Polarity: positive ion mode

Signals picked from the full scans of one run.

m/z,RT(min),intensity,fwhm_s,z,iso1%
231.159,23.59,2.5e5,19,-,-
207.174,23.59,2.4e5,44,-,-
356.298,23.59,2.4e5,41,-,-
199.975,23.64,3.7e5,35,-,-
286.906,23.64,3.0e5,233,-,-
264.933,23.64,3.0e5,19,-,-
243.002,23.64,2.5e5,22,-,-
158.003,23.64,2.3e5,44,-,-
118.470,23.64,1.4e5,19,-,-
182.984,23.69,1.2e6,13,-,-
254.211,23.69,1.0e6,13,-,-
265.216,23.69,7.5e5,13,-,-
259.167,23.69,4.6e5,13,-,-
145.437,23.69,4.6e5,16,-,-
223.096,23.69,4.3e5,66,-,-
172.977,23.69,3.6e5,47,-,-
444.272,23.69,3.5e5,66,-,-
203.971,23.69,2.3e5,41,-,-
314.269,23.69,2.1e5,35,-,-
185.154,23.69,2.0e5,38,-,-
297.242,23.69,1.8e5,28,-,-
302.233,23.69,1.8e5,25,-,-
141.983,23.69,1.7e5,35,-,-
201.976,23.75,5.3e5,54,-,-
293.175,23.75,2.8e5,123,-,-
257.247,23.75,2.7e5,28,-,-
257.968,23.75,2.1e5,38,-,-
154.990,23.80,6.2e5,47,-,-
226.012,23.80,5.0e5,25,-,-
269.211,23.80,4.6e5,35,-,-
331.029,23.80,4.4e5,91,-,-
158.961,23.80,4.1e5,60,-,-
259.151,23.80,3.1e5,117,-,-
239.669,23.80,2.8e5,132,-,-
139.988,23.80,2.4e5,44,-,-
235.168,23.80,2.3e5,69,-,-
184.986,23.85,1.2e6,44,-,-
213.185,23.85,9.8e5,19,-,-
173.030,23.85,3.8e5,35,-,-
304.175,23.85,2.5e5,104,-,-
211.169,23.85,2.3e5,22,-,-
185.154,23.85,2.1e5,47,-,-
187.958,23.85,2.1e5,38,-,-
225.996,23.85,2.1e5,13,-,-
219.174,23.85,2.0e5,19,-,-
201.984,23.85,1.9e5,41,-,-
243.232,23.85,1.7e5,19,-,-
282.910,23.90,1.2e6,44,-,-
214.090,23.90,5.3e5,22,-,-
217.003,23.90,5.1e5,19,-,-
217.998,23.90,3.1e5,44,-,-
258.886,23.90,2.6e5,76,-,-
314.916,23.90,2.3e5,85,-,-
202.996,23.90,2.1e5,69,-,-
257.928,23.90,2.0e5,19,-,-
113.964,23.90,1.5e5,22,-,-
229.141,23.96,6.3e5,57,-,-
224.186,23.96,5.4e5,19,-,-
239.225,23.96,5.3e5,25,-,-
209.154,23.96,4.5e5,47,-,-
315.195,23.96,4.5e5,16,-,-
241.216,23.96,3.8e5,79,-,-
313.097,23.96,3.4e5,79,-,-
264.004,23.96,2.8e5,107,-,-
239.200,23.96,2.5e5,63,-,-
197.154,23.96,2.3e5,54,-,-
235.980,23.96,1.7e5,95,-,-
184.985,24.01,1.0e6,16,-,-
286.238,24.01,3.4e5,82,-,-
232.967,24.01,2.7e5,95,-,-
243.002,24.01,2.3e5,95,-,-
354.285,24.06,9.3e5,154,-,-
173.030,24.06,6.1e5,44,-,-
186.981,24.06,5.0e5,38,-,-
225.987,24.06,4.5e5,22,-,-
223.096,24.06,4.3e5,35,-,-
207.985,24.06,3.6e5,101,-,-
181.014,24.06,3.4e5,28,-,-
191.978,24.06,2.6e5,208,-,-
223.013,24.06,2.2e5,69,-,-
182.190,24.06,1.9e5,16,-,-
223.148,24.11,8.3e5,9,-,-
284.911,24.11,7.0e5,57,-,-
223.988,24.11,6.2e5,76,-,-
260.201,24.11,5.4e5,9,-,-
227.200,24.11,4.9e5,22,-,-
255.195,24.11,3.9e5,123,-,-
241.180,24.11,3.7e5,66,-,-
211.004,24.11,3.6e5,88,-,-
234.943,24.11,3.2e5,72,-,-
241.222,24.11,3.1e5,199,-,-
183.010,24.11,1.7e5,79,-,-
245.993,24.17,6.0e5,50,-,-
244.191,24.17,2.7e5,95,-,-
483.226,24.17,2.7e5,16,-,-
227.164,24.17,2.3e5,41,-,-
273.167,24.22,8.5e5,76,-,-
272.222,24.22,6.7e5,41,-,-
395.139,24.22,5.4e5,19,-,-
238.188,24.22,4.9e5,13,-,-
